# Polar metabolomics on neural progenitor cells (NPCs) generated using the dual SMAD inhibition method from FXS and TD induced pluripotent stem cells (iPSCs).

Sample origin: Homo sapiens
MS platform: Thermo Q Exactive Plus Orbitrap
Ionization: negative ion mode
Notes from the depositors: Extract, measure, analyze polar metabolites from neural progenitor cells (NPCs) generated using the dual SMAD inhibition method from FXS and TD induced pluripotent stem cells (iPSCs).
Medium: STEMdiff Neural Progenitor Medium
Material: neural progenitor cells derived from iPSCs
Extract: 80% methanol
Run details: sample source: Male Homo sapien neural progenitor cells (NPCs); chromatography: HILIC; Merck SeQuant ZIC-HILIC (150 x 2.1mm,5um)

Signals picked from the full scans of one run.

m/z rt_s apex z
138.066 17 9.7e5 1
117.019 17 3.3e5 -
106.036 17 1.8e5 -
100.998 19 4.0e5 -
85.003 19 1.8e5 -
117.020 28 5.1e5 -
84.019 28 2.8e5 -
106.036 28 2.3e5 -
146.046 28 1.7e5 -
174.041 28 1.3e5 -
220.084 28 1.3e5 -
194.056 28 1.3e5 -
215.068 28 1.2e5 -
94.003 30 1.0e6 -
75.007 30 8.8e5 -
138.030 30 8.1e5 -
76.003 30 5.7e5 -
115.014 30 5.6e5 -
98.035 30 4.8e5 -
104.024 30 4.4e5 -
76.987 30 4.0e5 -
109.003 30 3.7e5 -
97.003 30 3.6e5 -
100.998 30 3.5e5 -
72.992 30 2.9e5 -
132.029 30 2.7e5 -
176.057 30 2.6e5 -
149.035 30 2.4e5 -
79.029 30 2.4e5 -
119.035 30 2.4e5 -
85.003 30 2.3e5 -
201.089 30 2.1e5 -
101.982 30 2.1e5 -
189.041 30 2.1e5 -
118.003 30 2.1e5 -
124.014 30 2.0e5 -
129.029 30 2.0e5 -
83.032 30 1.9e5 -
139.014 30 1.9e5 -
85.039 30 1.6e5 -
156.041 30 1.6e5 -
112.003 30 1.5e5 -
154.025 30 1.4e5 -
119.048 30 1.4e5 -
80.024 30 1.3e5 -
117.019 37 3.0e5 -
119.043 37 1.4e5 -
143.035 48 1.2e5 -
75.007 54 7.7e5 -
138.066 58 1.1e6 -
100.998 58 5.6e5 -
201.078 58 5.3e5 -
117.019 58 5.2e5 -
147.030 58 5.2e5 -
155.035 58 4.0e5 -
149.035 58 3.2e5 -
229.084 58 2.9e5 -
124.014 58 2.8e5 -
107.049 58 2.8e5 -
176.057 58 2.6e5 -
143.035 58 2.5e5 -
201.089 58 2.5e5 -
182.046 58 2.4e5 -
115.029 58 2.4e5 -
212.057 58 2.3e5 -
109.003 58 2.3e5 -
170.046 58 2.0e5 -
197.083 58 2.0e5 -
119.048 58 2.0e5 -
220.084 58 1.9e5 -
119.043 58 1.9e5 -
192.077 58 1.8e5 -
127.014 58 1.7e5 -
219.088 58 1.7e5 -
175.025 58 1.7e5 -
197.057 58 1.6e5 -
189.089 58 1.6e5 -
201.041 58 1.6e5 -
146.046 58 1.6e5 -
181.051 58 1.6e5 -
214.109 58 1.5e5 -
131.060 58 1.4e5 -
216.052 58 1.4e5 -
164.057 58 1.4e5 -
194.056 58 1.4e5 -
192.041 58 1.4e5 -
170.071 58 1.4e5 -
215.057 58 1.3e5 -
257.079 58 1.3e5 -
215.105 58 1.3e5 -
215.068 58 1.3e5 -
181.072 58 1.3e5 -
186.041 58 1.3e5 -
270.111 58 1.3e5 -
204.052 58 1.3e5 -
176.093 58 1.3e5 -
207.052 58 1.2e5 -
226.084 58 1.2e5 -
106.036 69 1.4e5 -
108.055 71 6.1e5 -
